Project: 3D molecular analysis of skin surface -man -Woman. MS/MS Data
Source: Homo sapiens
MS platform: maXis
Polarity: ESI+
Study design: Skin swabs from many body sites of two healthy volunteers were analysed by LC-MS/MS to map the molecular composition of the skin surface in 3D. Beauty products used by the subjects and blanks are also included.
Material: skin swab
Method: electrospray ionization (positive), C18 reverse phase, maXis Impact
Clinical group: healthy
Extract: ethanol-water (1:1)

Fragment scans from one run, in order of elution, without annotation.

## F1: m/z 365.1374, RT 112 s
76.002 -- 13.5
119.056 -- 15.1
177.110 -- 12.5
178.081 -- 16.9
184.070 -- 15.7
251.184 -- 11.3
335.110 -- 14.4
363.209 -- 11.0
363.240 -- 11.6
365.134 -- 100.0

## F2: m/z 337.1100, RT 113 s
114.948 -- 14.7
171.154 -- 11.5
207.885 -- 14.5
225.110 -- 11.0
249.893 -- 11.5
293.089 -- 8.8
311.993 -- 13.7
315.119 -- 11.0
335.204 -- 10.2
337.106 -- 100.0

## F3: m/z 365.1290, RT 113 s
181.784 -- 10.9
187.030 -- 11.1
187.158 -- 10.9
211.083 -- 15.0
239.125 -- 7.5
243.090 -- 11.6
328.219 -- 8.5
336.273 -- 13.2
345.234 -- 10.1
365.134 -- 100.0

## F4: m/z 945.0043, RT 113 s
421.928 -- 47.9
481.229 -- 35.0
519.943 -- 23.9
546.031 -- 31.6
687.849 -- 38.5
724.924 -- 31.6
744.773 -- 25.7
789.007 -- 41.1
790.434 -- 21.4
945.009 -- 100.0

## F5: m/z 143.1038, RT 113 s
125.094 -- 52.7
125.994 -- 68.1
141.092 -- 38.5
143.102 -- 100.0

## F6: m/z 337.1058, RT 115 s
141.070 -- 11.3
145.084 -- 12.1
234.049 -- 10.1
235.177 -- 9.8
242.027 -- 10.3
259.142 -- 12.6
294.112 -- 11.9
321.168 -- 10.3
334.411 -- 10.6
337.103 -- 100.0

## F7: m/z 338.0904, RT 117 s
106.072 -- 59.4
118.085 -- 56.3
183.110 -- 87.5
201.970 -- 73.5
252.131 -- 75.0
259.030 -- 54.7
262.933 -- 53.2
282.066 -- 78.2
316.346 -- 100.0
319.177 -- 48.5

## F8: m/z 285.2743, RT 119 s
154.004 -- 100.0
192.105 -- 52.7
233.209 -- 54.5
248.984 -- 63.6
249.251 -- 81.8
265.256 -- 50.9
283.110 -- 89.1
283.146 -- 49.1
283.180 -- 98.1
283.260 -- 74.5

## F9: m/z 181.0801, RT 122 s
101.948 -- 32.4
112.977 -- 26.9
117.066 -- 40.0
119.028 -- 22.8
124.055 -- 31.0
139.962 -- 11.7
141.959 -- 100.0
142.961 -- 30.3
159.968 -- 57.2
179.071 -- 25.5

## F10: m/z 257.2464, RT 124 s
152.157 -- 16.1
197.025 -- 14.9
214.083 -- 23.5
214.106 -- 14.9
221.130 -- 15.7
236.929 -- 14.5
237.177 -- 14.1
239.075 -- 11.8
255.178 -- 12.9
257.245 -- 100.0

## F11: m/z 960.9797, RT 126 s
77.922 -- 90.8
264.970 -- 75.9
335.897 -- 72.2
487.111 -- 100.0
646.312 -- 59.3
865.720 -- 85.2
873.279 -- 77.8
918.239 -- 61.1
957.984 -- 53.7
960.969 -- 74.1

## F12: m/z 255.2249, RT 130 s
135.121 -- 68.8
191.139 -- 63.9
198.141 -- 100.0
207.022 -- 47.5
208.097 -- 83.6
215.005 -- 45.9
216.027 -- 67.2
219.210 -- 77.1
221.115 -- 60.6
222.250 -- 55.8

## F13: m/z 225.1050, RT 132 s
113.965 -- 32.7
115.083 -- 48.6
127.075 -- 34.6
141.956 -- 35.5
148.977 -- 44.8
151.115 -- 38.3
173.120 -- 33.6
201.973 -- 42.1
204.962 -- 42.1
223.090 -- 100.0

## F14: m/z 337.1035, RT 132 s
131.006 -- 20.3
178.999 -- 28.6
259.857 -- 24.8
259.905 -- 16.5
279.112 -- 24.8
281.094 -- 26.3
319.174 -- 26.3
337.103 -- 100.0

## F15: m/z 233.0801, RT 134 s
162.897 -- 30.6
170.956 -- 45.4
190.006 -- 47.2
191.951 -- 42.6
195.965 -- 38.0
207.062 -- 37.0
209.069 -- 53.7
215.051 -- 50.9
231.089 -- 34.3
233.076 -- 100.0

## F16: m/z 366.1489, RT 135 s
117.047 -- 60.4
123.995 -- 100.0
169.193 -- 69.8
254.920 -- 52.8
274.941 -- 62.3
301.155 -- 83.0
318.900 -- 52.8
339.229 -- 98.2
349.418 -- 71.7
350.267 -- 75.5

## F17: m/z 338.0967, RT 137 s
181.082 -- 73.9
205.096 -- 100.0
257.111 -- 67.4
262.998 -- 71.7
263.802 -- 71.7
298.006 -- 76.1
303.234 -- 91.3
313.217 -- 86.9
332.862 -- 82.6
335.182 -- 73.9

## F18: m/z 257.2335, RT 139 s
97.113 -- 48.5
103.078 -- 72.7
109.101 -- 84.8
200.930 -- 87.9
213.112 -- 66.7
215.019 -- 57.6
219.210 -- 48.5
222.155 -- 48.5
245.105 -- 100.0
255.229 -- 65.2

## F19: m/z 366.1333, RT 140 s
165.896 -- 89.5
181.074 -- 70.2
197.128 -- 64.9
211.062 -- 84.2
211.108 -- 100.0
252.036 -- 100.0
287.932 -- 89.5
348.232 -- 59.6
352.928 -- 61.4
360.242 -- 77.2

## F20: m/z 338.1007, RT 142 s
151.008 -- 61.2
181.090 -- 59.7
212.020 -- 71.7
233.203 -- 95.6
253.144 -- 62.7
282.273 -- 68.7
294.242 -- 86.6
316.378 -- 68.7
319.220 -- 95.6
335.897 -- 100.0

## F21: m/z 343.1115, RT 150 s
105.033 -- 90.4
163.079 -- 100.0
209.155 -- 27.0
229.030 -- 32.2
237.107 -- 20.0
313.207 -- 35.6
321.061 -- 32.2
335.113 -- 20.9
341.178 -- 34.8
341.266 -- 31.3

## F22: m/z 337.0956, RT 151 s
111.119 -- 73.9
171.123 -- 71.0
195.060 -- 79.7
207.960 -- 72.4
255.149 -- 95.7
264.860 -- 59.4
273.787 -- 69.6
279.148 -- 65.2
322.214 -- 79.7
335.184 -- 100.0

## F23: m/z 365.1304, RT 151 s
136.075 -- 14.3
204.077 -- 13.6
224.955 -- 10.4
266.996 -- 13.3
303.096 -- 12.2
340.260 -- 12.2
341.182 -- 14.3
341.230 -- 4.7
363.201 -- 12.9
365.136 -- 100.0

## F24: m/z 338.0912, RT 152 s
139.052 -- 77.0
225.116 -- 60.6
226.199 -- 100.0
263.011 -- 63.9
266.934 -- 78.7
277.216 -- 62.3
283.190 -- 80.3
302.839 -- 85.3
313.140 -- 85.3
330.252 -- 57.4

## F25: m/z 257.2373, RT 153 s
111.974 -- 65.6
135.116 -- 59.4
159.144 -- 84.4
167.139 -- 68.8
193.122 -- 100.0
200.169 -- 54.7
214.794 -- 65.6
219.089 -- 79.7
237.223 -- 64.1
239.146 -- 75.0

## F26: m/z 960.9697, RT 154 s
248.984 -- 93.9
485.162 -- 81.6
692.048 -- 75.5
715.523 -- 87.8
815.151 -- 98.0
816.225 -- 91.8
888.426 -- 73.5
911.070 -- 100.0
957.929 -- 79.6
958.940 -- 91.8

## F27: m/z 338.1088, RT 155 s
130.999 -- 19.3
172.051 -- 16.4
235.146 -- 17.4
249.119 -- 21.6
268.259 -- 25.4
312.186 -- 20.7
319.145 -- 20.7
321.311 -- 18.3
323.978 -- 20.7
338.108 -- 100.0

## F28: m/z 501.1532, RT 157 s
155.038 -- 100.0
271.113 -- 64.4
298.133 -- 64.4
351.124 -- 80.0
365.025 -- 100.0
365.797 -- 82.2
407.318 -- 73.3
426.955 -- 55.5
436.824 -- 95.6
447.791 -- 84.5

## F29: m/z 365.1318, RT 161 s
128.982 -- 8.8
202.060 -- 8.6
233.078 -- 8.6
243.099 -- 7.4
277.147 -- 8.1
306.125 -- 10.6
327.077 -- 5.9
357.245 -- 10.4
363.149 -- 12.0
365.133 -- 100.0

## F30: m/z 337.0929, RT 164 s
118.070 -- 84.0
126.002 -- 92.0
151.105 -- 100.0
156.013 -- 96.0
218.115 -- 84.0
237.125 -- 66.0
258.076 -- 92.0
275.089 -- 86.0
297.034 -- 46.0
317.150 -- 72.0

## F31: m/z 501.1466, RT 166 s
133.083 -- 74.4
191.034 -- 93.6
313.055 -- 76.6
365.188 -- 80.8
403.131 -- 72.4
411.212 -- 83.0
427.202 -- 89.4
430.140 -- 70.2
457.301 -- 76.6
458.016 -- 100.0

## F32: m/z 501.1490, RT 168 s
203.160 -- 12.1
211.094 -- 11.9
249.084 -- 10.2
254.148 -- 11.4
255.884 -- 11.7
266.047 -- 13.1
290.111 -- 14.6
302.212 -- 11.9
368.077 -- 12.1
501.155 -- 100.0

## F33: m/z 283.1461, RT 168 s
133.097 -- 86.9
134.963 -- 75.4
184.143 -- 72.1
192.042 -- 77.0
237.045 -- 80.3
245.151 -- 72.1
247.259 -- 100.0
267.162 -- 67.2
268.276 -- 80.3
281.114 -- 75.4

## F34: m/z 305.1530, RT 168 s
103.038 -- 21.9
122.037 -- 33.3
137.059 -- 19.4
188.085 -- 19.4
201.102 -- 24.0
265.068 -- 18.1
265.106 -- 19.4
274.121 -- 22.8
281.140 -- 18.6
305.156 -- 100.0

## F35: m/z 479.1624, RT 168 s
85.928 -- 41.6
122.006 -- 35.2
188.014 -- 32.4
220.098 -- 34.5
221.073 -- 35.9
227.090 -- 35.9
251.088 -- 35.2
291.051 -- 33.8
405.015 -- 32.4
477.233 -- 100.0

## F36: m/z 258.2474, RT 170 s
144.086 -- 100.0
205.085 -- 100.0
218.041 -- 77.0
231.020 -- 100.0
241.148 -- 91.6
241.188 -- 79.1
242.159 -- 81.2
243.130 -- 100.0
248.061 -- 77.0
256.262 -- 97.9

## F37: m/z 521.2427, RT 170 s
149.064 -- 95.7
189.094 -- 85.5
223.105 -- 92.8
266.118 -- 72.4
275.099 -- 79.7
358.163 -- 88.4
383.093 -- 76.8
498.502 -- 100.0
500.984 -- 68.1
503.678 -- 78.3

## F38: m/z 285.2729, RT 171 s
122.107 -- 30.4
143.137 -- 36.5
189.127 -- 39.2
225.116 -- 31.1
237.153 -- 31.8
251.077 -- 30.4
263.075 -- 36.5
265.148 -- 42.6
269.251 -- 36.5
283.151 -- 100.0

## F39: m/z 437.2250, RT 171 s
82.048 -- 83.4
110.068 -- 94.4
156.138 -- 94.4
172.132 -- 83.4
201.085 -- 100.0
311.121 -- 98.2
337.102 -- 85.2
391.263 -- 88.9
413.078 -- 90.8
427.214 -- 98.2

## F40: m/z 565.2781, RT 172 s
123.037 -- 35.3
181.055 -- 39.1
195.102 -- 37.6
208.117 -- 33.8
251.134 -- 35.3
266.161 -- 37.6
281.143 -- 39.1
517.137 -- 34.6
563.215 -- 38.4
565.279 -- 100.0

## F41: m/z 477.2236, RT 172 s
149.057 -- 52.6
209.078 -- 57.0
223.063 -- 48.2
227.090 -- 77.2
281.106 -- 62.3
299.106 -- 53.5
412.177 -- 50.0
418.163 -- 50.9
459.274 -- 57.0
477.226 -- 100.0

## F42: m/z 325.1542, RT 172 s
210.118 -- 74.0
249.172 -- 38.5
265.252 -- 38.5
281.057 -- 43.3
285.280 -- 47.1
290.057 -- 46.1
304.893 -- 45.2
305.144 -- 42.3
323.149 -- 39.4
325.150 -- 100.0

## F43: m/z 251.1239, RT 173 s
110.976 -- 10.9
141.101 -- 9.1
162.171 -- 11.3
193.064 -- 11.8
209.008 -- 9.7
224.066 -- 8.9
241.083 -- 8.7
249.100 -- 9.3
249.140 -- 17.1
251.123 -- 100.0

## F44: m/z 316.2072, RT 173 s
157.127 -- 44.8
174.064 -- 39.6
184.067 -- 38.8
185.076 -- 40.3
191.078 -- 39.6
194.059 -- 56.0
209.081 -- 54.5
219.098 -- 47.0
251.074 -- 41.8
316.208 -- 100.0

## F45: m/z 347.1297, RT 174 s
125.060 -- 26.7
154.058 -- 28.7
155.033 -- 24.0
165.081 -- 19.7
185.081 -- 100.0
208.100 -- 17.7
214.127 -- 21.0
268.067 -- 18.3
282.182 -- 25.0
311.127 -- 20.3

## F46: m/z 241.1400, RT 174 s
105.038 -- 27.6
123.116 -- 27.1
125.059 -- 27.1
132.096 -- 31.2
133.115 -- 28.2
162.098 -- 24.1
197.126 -- 30.6
219.994 -- 24.1
239.131 -- 35.3
241.144 -- 100.0

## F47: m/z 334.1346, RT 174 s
137.062 -- 45.1
142.063 -- 49.0
143.006 -- 43.1
144.081 -- 43.1
149.061 -- 84.3
167.076 -- 43.1
188.074 -- 93.1
205.099 -- 100.0
231.116 -- 47.1
233.151 -- 44.1

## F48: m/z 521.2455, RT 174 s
166.964 -- 51.4
207.148 -- 57.7
251.124 -- 84.7
262.107 -- 45.0
281.140 -- 52.3
282.139 -- 50.5
301.859 -- 45.0
319.686 -- 44.2
462.166 -- 55.0
498.486 -- 100.0

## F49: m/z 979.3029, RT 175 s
154.061 -- 24.8
281.013 -- 26.1
339.008 -- 20.6
349.038 -- 20.6
400.996 -- 24.3
497.169 -- 21.1
501.158 -- 100.0
502.161 -- 33.5
605.235 -- 24.3
716.267 -- 26.1

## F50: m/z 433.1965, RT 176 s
160.102 -- 68.9
173.086 -- 86.2
201.125 -- 79.3
203.060 -- 74.1
231.065 -- 100.0
238.159 -- 68.9
251.127 -- 68.9
290.094 -- 82.7
304.097 -- 77.6
418.280 -- 81.0

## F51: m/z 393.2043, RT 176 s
177.139 -- 26.8
209.071 -- 27.9
232.128 -- 25.1
243.170 -- 34.1
246.081 -- 30.2
248.224 -- 25.7
265.096 -- 25.7
316.190 -- 26.2
321.196 -- 25.1
393.208 -- 100.0

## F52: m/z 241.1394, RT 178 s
123.030 -- 39.8
165.092 -- 40.6
183.096 -- 47.7
193.122 -- 55.5
207.139 -- 36.7
221.123 -- 35.2
223.123 -- 38.3
239.091 -- 57.8
239.127 -- 43.8
241.143 -- 100.0

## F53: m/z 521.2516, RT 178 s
162.067 -- 17.4
290.949 -- 14.6
297.157 -- 29.6
330.208 -- 14.6
450.795 -- 15.3
463.677 -- 14.6
510.516 -- 15.3
518.871 -- 18.7
519.004 -- 17.1
521.253 -- 100.0

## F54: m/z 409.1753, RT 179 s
148.955 -- 90.0
190.110 -- 90.0
212.125 -- 88.0
237.134 -- 76.0
249.106 -- 96.0
334.752 -- 100.0
373.066 -- 76.0
373.131 -- 76.0
373.169 -- 82.1
387.966 -- 88.0

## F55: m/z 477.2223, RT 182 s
148.984 -- 76.6
233.078 -- 61.0
237.099 -- 64.9
295.157 -- 57.1
347.167 -- 62.3
380.227 -- 71.4
409.167 -- 100.0
415.732 -- 76.6
457.267 -- 61.0
474.432 -- 64.9

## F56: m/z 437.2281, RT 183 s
194.055 -- 58.4
209.080 -- 100.0
266.872 -- 49.5
281.100 -- 57.4
299.165 -- 55.4
306.131 -- 46.5
366.143 -- 48.5
383.143 -- 64.4
415.748 -- 52.5
427.185 -- 60.4

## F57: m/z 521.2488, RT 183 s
199.095 -- 67.1
277.113 -- 67.1
307.156 -- 69.8
325.075 -- 77.6
365.143 -- 100.0
419.127 -- 69.8
433.490 -- 68.4
447.130 -- 60.5
489.499 -- 69.8
498.495 -- 94.8

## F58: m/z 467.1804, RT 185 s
140.093 -- 76.3
183.069 -- 84.7
221.073 -- 84.7
225.107 -- 76.3
247.103 -- 91.6
286.051 -- 81.4
394.114 -- 100.0
433.217 -- 83.1
445.755 -- 88.1
449.883 -- 88.1

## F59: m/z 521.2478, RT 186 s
137.062 -- 100.0
219.157 -- 66.7
237.064 -- 64.2
263.162 -- 58.0
305.157 -- 56.8
390.106 -- 54.3
452.737 -- 69.1
481.478 -- 55.6
505.265 -- 56.8
519.153 -- 55.6

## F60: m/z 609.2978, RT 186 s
175.121 -- 65.7
193.092 -- 72.3
297.158 -- 72.3
307.144 -- 100.0
365.138 -- 96.0
365.144 -- 65.7
456.157 -- 65.7
457.684 -- 65.7
528.208 -- 69.7
589.320 -- 89.4

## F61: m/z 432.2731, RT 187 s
133.094 -- 19.3
177.109 -- 20.0
245.092 -- 18.3
341.130 -- 16.6
359.264 -- 19.0
415.250 -- 100.0
416.254 -- 19.7
417.243 -- 16.6
430.289 -- 15.9
432.278 -- 75.9

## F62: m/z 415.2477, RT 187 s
133.085 -- 100.0
168.054 -- 42.3
221.140 -- 42.3
248.039 -- 43.9
265.165 -- 39.8
269.114 -- 43.9
316.080 -- 39.0
335.106 -- 52.1
390.171 -- 42.3
415.250 -- 82.1

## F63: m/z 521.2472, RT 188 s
175.084 -- 90.0
251.140 -- 95.0
267.153 -- 81.7
323.108 -- 86.7
392.701 -- 81.7
447.143 -- 95.0
474.571 -- 85.0
498.505 -- 81.7
510.257 -- 81.7
518.291 -- 100.0

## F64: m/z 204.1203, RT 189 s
115.051 -- 17.3
141.975 -- 20.8
142.982 -- 12.9
150.019 -- 24.3
158.114 -- 100.0
159.119 -- 16.3
164.943 -- 17.3
175.074 -- 14.4
186.119 -- 25.2
187.096 -- 19.3

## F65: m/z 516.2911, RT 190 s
133.082 -- 16.4
164.065 -- 18.1
195.119 -- 16.4
306.163 -- 21.2
337.106 -- 16.7
448.217 -- 16.4
499.275 -- 100.0
500.287 -- 20.1
501.809 -- 17.1
503.306 -- 30.7

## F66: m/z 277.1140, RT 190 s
120.080 -- 87.9
121.073 -- 31.0
136.061 -- 33.9
141.023 -- 30.5
165.092 -- 28.7
166.087 -- 59.8
231.109 -- 43.1
241.151 -- 31.0
258.082 -- 29.3
277.116 -- 100.0

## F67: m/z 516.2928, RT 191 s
78.111 -- 11.5
175.066 -- 9.1
177.112 -- 16.7
225.092 -- 10.4
331.168 -- 10.4
411.228 -- 15.6
499.273 -- 100.0
500.270 -- 19.1
500.327 -- 8.9
501.305 -- 9.8

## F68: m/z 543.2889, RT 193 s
111.046 -- 91.3
125.056 -- 58.7
198.085 -- 58.7
201.015 -- 59.8
279.148 -- 57.6
331.175 -- 89.1
362.125 -- 57.6
534.798 -- 100.0
541.192 -- 82.6
541.257 -- 67.4

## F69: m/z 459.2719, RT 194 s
133.088 -- 100.0
177.110 -- 68.3
265.166 -- 40.8
293.102 -- 48.3
307.159 -- 48.3
309.193 -- 55.8
315.041 -- 46.7
381.085 -- 42.5
415.111 -- 60.0
453.173 -- 43.3

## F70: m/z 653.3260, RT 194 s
276.153 -- 11.4
283.183 -- 9.3
285.139 -- 11.6
337.108 -- 9.5
425.242 -- 9.9
470.543 -- 10.6
493.284 -- 9.9
563.181 -- 9.5
651.198 -- 14.8
653.331 -- 100.0

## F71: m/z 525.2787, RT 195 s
151.037 -- 40.6
219.105 -- 71.8
241.138 -- 39.1
265.077 -- 42.8
283.150 -- 56.5
343.099 -- 52.9
464.548 -- 41.3
522.032 -- 38.4
522.256 -- 100.0
523.273 -- 67.4

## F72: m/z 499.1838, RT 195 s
133.088 -- 59.0
151.041 -- 48.1
173.055 -- 28.4
181.050 -- 49.2
182.886 -- 27.9
227.121 -- 27.3
344.066 -- 27.9
390.920 -- 30.6
413.665 -- 29.0
499.185 -- 100.0

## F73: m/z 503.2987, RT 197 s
133.086 -- 73.9
145.070 -- 46.2
175.098 -- 44.5
177.112 -- 100.0
221.142 -- 45.4
249.157 -- 47.9
397.226 -- 44.5
412.132 -- 47.9
478.730 -- 47.9
485.298 -- 52.1

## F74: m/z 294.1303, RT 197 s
132.913 -- 40.9
135.113 -- 36.4
158.966 -- 38.7
191.087 -- 41.7
214.057 -- 35.6
239.102 -- 45.5
251.124 -- 38.7
261.133 -- 38.7
275.274 -- 35.6
279.150 -- 100.0

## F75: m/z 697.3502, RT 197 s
79.007 -- 12.5
98.084 -- 15.1
305.156 -- 11.8
313.129 -- 11.4
402.188 -- 11.8
418.904 -- 12.5
440.183 -- 12.3
565.278 -- 16.9
688.392 -- 18.8
697.356 -- 100.0

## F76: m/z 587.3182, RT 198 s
171.073 -- 42.4
177.114 -- 48.3
218.115 -- 41.1
262.137 -- 37.1
287.150 -- 37.7
305.161 -- 47.7
523.274 -- 37.1
541.247 -- 57.6
569.306 -- 50.3
587.325 -- 100.0

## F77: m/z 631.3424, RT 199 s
133.085 -- 96.4
139.061 -- 56.6
208.037 -- 63.9
283.143 -- 57.8
284.709 -- 73.5
339.060 -- 56.6
365.128 -- 67.5
393.205 -- 57.8
525.289 -- 69.9
622.336 -- 100.0

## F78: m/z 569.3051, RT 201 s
108.020 -- 3.6
148.987 -- 3.7
188.072 -- 3.8
219.089 -- 3.9
334.283 -- 3.7
549.341 -- 5.5
566.285 -- 5.6
567.294 -- 8.3
567.794 -- 14.4
569.312 -- 100.0

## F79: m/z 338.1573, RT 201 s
93.935 -- 61.1
153.094 -- 58.9
219.111 -- 73.4
241.136 -- 56.7
285.174 -- 65.6
285.899 -- 56.7
303.138 -- 56.7
321.204 -- 60.0
328.078 -- 66.7
336.151 -- 100.0

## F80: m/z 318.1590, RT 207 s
107.046 -- 10.4
145.063 -- 7.1
164.972 -- 7.9
199.120 -- 7.5
219.109 -- 7.6
267.117 -- 7.1
278.062 -- 7.6
285.072 -- 7.0
315.663 -- 7.7
318.163 -- 100.0

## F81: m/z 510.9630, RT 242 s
240.123 -- 38.8
322.864 -- 39.5
357.135 -- 40.1
371.226 -- 44.1
381.151 -- 38.8
481.945 -- 38.2
488.587 -- 38.2
509.270 -- 100.0
509.297 -- 46.0
510.963 -- 89.5

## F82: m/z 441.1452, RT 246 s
179.100 -- 12.1
243.068 -- 11.1
398.918 -- 11.7
421.253 -- 11.1
432.248 -- 12.1
438.220 -- 13.8
438.724 -- 14.4
439.221 -- 21.5
439.254 -- 15.7
441.151 -- 100.0

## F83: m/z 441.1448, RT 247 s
91.059 -- 70.8
126.051 -- 53.9
166.096 -- 76.4
177.116 -- 73.1
229.199 -- 56.2
260.219 -- 56.2
297.092 -- 59.6
405.219 -- 61.8
439.225 -- 84.3
439.279 -- 100.0

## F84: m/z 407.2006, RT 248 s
119.088 -- 19.7
243.130 -- 14.4
256.075 -- 15.3
273.757 -- 15.9
310.710 -- 15.6
342.130 -- 17.9
389.197 -- 14.4
405.184 -- 59.7
405.223 -- 25.3
407.199 -- 100.0

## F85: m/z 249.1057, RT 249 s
111.087 -- 100.0
133.057 -- 81.2
135.057 -- 56.3
142.155 -- 62.5
150.096 -- 67.2
173.812 -- 100.0
211.001 -- 54.7
233.145 -- 59.4
245.101 -- 73.5
247.128 -- 60.9

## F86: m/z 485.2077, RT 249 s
137.061 -- 55.7
215.083 -- 54.5
235.091 -- 54.5
319.020 -- 61.4
432.980 -- 54.5
441.148 -- 77.3
460.238 -- 52.3
482.250 -- 60.2
482.928 -- 55.7
483.211 -- 100.0

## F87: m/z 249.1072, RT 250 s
122.162 -- 26.8
150.033 -- 22.9
180.148 -- 24.6
187.060 -- 25.7
191.105 -- 27.3
204.037 -- 29.5
206.126 -- 29.5
209.051 -- 28.4
209.947 -- 24.0
249.109 -- 100.0

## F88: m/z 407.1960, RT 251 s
151.113 -- 19.2
210.158 -- 17.7
248.001 -- 14.4
267.154 -- 14.1
275.125 -- 15.9
312.069 -- 15.6
405.187 -- 14.7
405.222 -- 25.2
405.351 -- 14.7
407.200 -- 100.0

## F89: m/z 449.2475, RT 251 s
139.117 -- 38.7
153.089 -- 39.4
165.061 -- 42.4
168.074 -- 38.7
337.171 -- 36.4
365.127 -- 38.7
408.700 -- 37.1
411.167 -- 37.9
411.199 -- 43.9
449.244 -- 100.0

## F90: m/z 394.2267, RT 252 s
107.091 -- 60.9
133.085 -- 58.6
149.836 -- 66.6
162.123 -- 57.5
199.092 -- 56.3
302.088 -- 69.0
329.178 -- 75.8
337.112 -- 62.1
357.229 -- 58.6
394.231 -- 100.0

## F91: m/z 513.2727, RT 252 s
249.138 -- 20.8
301.852 -- 22.4
324.189 -- 22.0
329.196 -- 21.2
431.921 -- 21.2
493.244 -- 20.8
499.523 -- 22.4
506.290 -- 24.7
511.317 -- 20.5
513.276 -- 100.0

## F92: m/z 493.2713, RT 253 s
140.150 -- 35.4
191.064 -- 47.7
213.088 -- 40.0
240.166 -- 36.2
351.120 -- 37.7
355.235 -- 43.8
457.267 -- 45.4
484.211 -- 42.3
491.254 -- 53.9
493.273 -- 100.0

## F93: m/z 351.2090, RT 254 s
165.087 -- 29.5
175.119 -- 30.1
209.080 -- 29.0
229.090 -- 30.1
293.176 -- 28.4
301.016 -- 29.0
333.206 -- 41.0
335.224 -- 29.5
349.162 -- 50.8
349.199 -- 100.0

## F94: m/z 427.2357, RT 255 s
178.070 -- 45.4
338.126 -- 47.1
391.196 -- 44.5
407.241 -- 63.0
410.211 -- 44.5
416.971 -- 52.1
425.225 -- 78.2
425.250 -- 80.7
425.289 -- 57.1
427.239 -- 100.0

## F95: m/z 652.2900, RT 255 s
99.908 -- 85.7
123.079 -- 72.7
184.073 -- 71.4
263.130 -- 77.9
335.173 -- 100.0
509.286 -- 83.1
613.933 -- 74.0
640.198 -- 80.5
649.884 -- 94.8
649.946 -- 72.7

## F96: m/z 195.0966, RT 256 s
135.056 -- 100.0
149.135 -- 64.0
150.971 -- 48.4
161.078 -- 57.8
193.141 -- 85.9

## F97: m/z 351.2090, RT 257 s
123.081 -- 3.0
124.079 -- 3.3
151.032 -- 3.0
164.088 -- 3.2
209.031 -- 3.1
260.106 -- 3.2
333.315 -- 3.3
336.411 -- 3.7
349.198 -- 10.7
351.214 -- 100.0

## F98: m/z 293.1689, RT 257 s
108.086 -- 22.9
125.063 -- 19.0
164.139 -- 25.2
215.147 -- 17.1
220.009 -- 19.0
229.006 -- 22.4
233.121 -- 20.0
239.176 -- 19.0
291.130 -- 42.8
293.171 -- 100.0

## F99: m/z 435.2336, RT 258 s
91.059 -- 42.3
244.133 -- 48.5
245.142 -- 39.2
277.000 -- 39.2
293.182 -- 40.8
365.192 -- 40.8
400.103 -- 36.9
400.262 -- 36.2
416.674 -- 35.4
435.229 -- 100.0

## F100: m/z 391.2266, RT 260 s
133.030 -- 19.8
137.110 -- 26.2
149.025 -- 18.6
188.077 -- 22.8
227.127 -- 20.3
231.117 -- 35.0
334.221 -- 19.4
357.241 -- 19.8
373.222 -- 100.0
389.218 -- 61.6

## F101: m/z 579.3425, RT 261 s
135.083 -- 25.4
232.122 -- 31.1
401.123 -- 29.5
494.111 -- 27.5
498.141 -- 29.0
521.299 -- 31.1
526.475 -- 31.1
561.935 -- 32.1
577.326 -- 54.9
579.348 -- 100.0

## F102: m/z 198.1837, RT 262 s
95.049 -- 37.2
98.021 -- 26.2
118.895 -- 35.2
140.945 -- 23.4
155.008 -- 26.2
156.962 -- 26.2
163.108 -- 29.7
178.081 -- 32.4
181.127 -- 25.5
198.186 -- 100.0

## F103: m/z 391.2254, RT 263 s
190.935 -- 29.3
217.143 -- 31.1
236.289 -- 29.9
245.136 -- 51.5
248.133 -- 36.5
291.165 -- 30.5
310.069 -- 29.3
354.219 -- 29.3
373.223 -- 100.0
374.225 -- 56.9

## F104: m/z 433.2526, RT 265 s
117.073 -- 36.8
217.795 -- 38.1
245.133 -- 34.8
362.159 -- 36.8
393.123 -- 36.1
419.283 -- 48.4
423.217 -- 40.6
431.238 -- 40.0
431.265 -- 42.6
433.255 -- 100.0

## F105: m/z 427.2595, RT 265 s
125.065 -- 38.6
152.078 -- 35.7
181.127 -- 37.9
214.955 -- 34.3
245.123 -- 50.7
307.191 -- 33.6
348.106 -- 36.4
375.253 -- 33.6
404.663 -- 34.3
427.255 -- 100.0

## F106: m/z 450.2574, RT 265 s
99.041 -- 63.3
153.096 -- 60.8
191.124 -- 55.7
217.146 -- 100.0
225.149 -- 64.6
273.136 -- 62.0
289.187 -- 55.7
293.174 -- 56.9
385.094 -- 72.1
429.261 -- 56.9

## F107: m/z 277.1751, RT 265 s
105.085 -- 40.6
107.067 -- 56.2
126.076 -- 43.8
133.067 -- 51.0
135.058 -- 62.5
141.065 -- 84.4
151.075 -- 85.4
259.151 -- 44.8
275.156 -- 45.8
277.177 -- 100.0

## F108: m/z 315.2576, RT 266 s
105.036 -- 21.9
149.061 -- 21.4
155.107 -- 12.0
174.148 -- 12.3
189.784 -- 14.4
194.080 -- 13.6
212.199 -- 100.0
213.206 -- 18.8
227.142 -- 10.7
258.104 -- 11.0

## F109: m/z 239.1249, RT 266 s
100.006 -- 10.6
105.034 -- 35.2
123.081 -- 10.9
162.808 -- 10.4
163.076 -- 100.0
164.079 -- 19.1
165.084 -- 10.4
183.099 -- 18.3
197.025 -- 14.4
226.118 -- 12.9

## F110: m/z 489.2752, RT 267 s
162.073 -- 33.3
212.899 -- 34.8
227.031 -- 38.6
227.127 -- 49.2
249.150 -- 36.4
261.106 -- 100.0
333.174 -- 34.1
335.193 -- 34.1
475.257 -- 43.2
486.193 -- 34.1

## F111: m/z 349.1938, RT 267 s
133.065 -- 78.6
190.094 -- 89.3
205.110 -- 85.7
255.174 -- 83.9
275.829 -- 100.0
291.074 -- 94.7
307.267 -- 78.6
331.185 -- 82.2
347.186 -- 87.5
347.222 -- 75.0

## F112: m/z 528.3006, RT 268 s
179.102 -- 76.9
312.154 -- 78.5
315.132 -- 78.5
316.901 -- 81.6
386.215 -- 81.6
436.009 -- 96.9
479.697 -- 76.9
495.811 -- 80.0
520.472 -- 92.3
525.648 -- 100.0

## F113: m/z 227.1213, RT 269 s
116.142 -- 44.3
127.112 -- 42.6
155.058 -- 33.6
186.962 -- 28.7
187.090 -- 35.3
193.100 -- 38.5
207.991 -- 34.4
208.057 -- 8.2
209.158 -- 30.3
227.122 -- 100.0

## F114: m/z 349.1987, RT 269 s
159.971 -- 27.5
162.128 -- 26.4
202.148 -- 26.4
239.127 -- 28.0
241.738 -- 24.7
272.136 -- 27.5
291.163 -- 26.4
312.175 -- 28.0
347.191 -- 35.7
349.200 -- 100.0

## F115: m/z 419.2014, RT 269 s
171.073 -- 19.7
189.110 -- 19.4
227.134 -- 25.5
228.138 -- 28.6
245.138 -- 47.6
383.198 -- 26.9
385.242 -- 26.5
401.215 -- 100.0
417.187 -- 22.4
417.240 -- 20.8

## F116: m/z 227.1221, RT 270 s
109.099 -- 77.3
126.964 -- 73.6
138.871 -- 90.6
150.075 -- 86.8
163.151 -- 67.9
163.933 -- 79.3
186.910 -- 100.0
209.146 -- 73.6
209.173 -- 69.8
225.149 -- 69.8

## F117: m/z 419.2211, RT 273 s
125.096 -- 16.6
213.111 -- 21.7
227.129 -- 44.1
231.122 -- 33.3
245.136 -- 32.7
261.112 -- 15.9
383.204 -- 54.4
401.215 -- 100.0
402.225 -- 20.7
417.194 -- 20.2

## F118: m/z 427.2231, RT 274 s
175.137 -- 66.2
204.797 -- 64.8
249.191 -- 66.2
260.894 -- 64.8
274.067 -- 62.0
365.241 -- 76.0
367.115 -- 80.3
373.173 -- 70.4
389.045 -- 73.2
425.276 -- 100.0
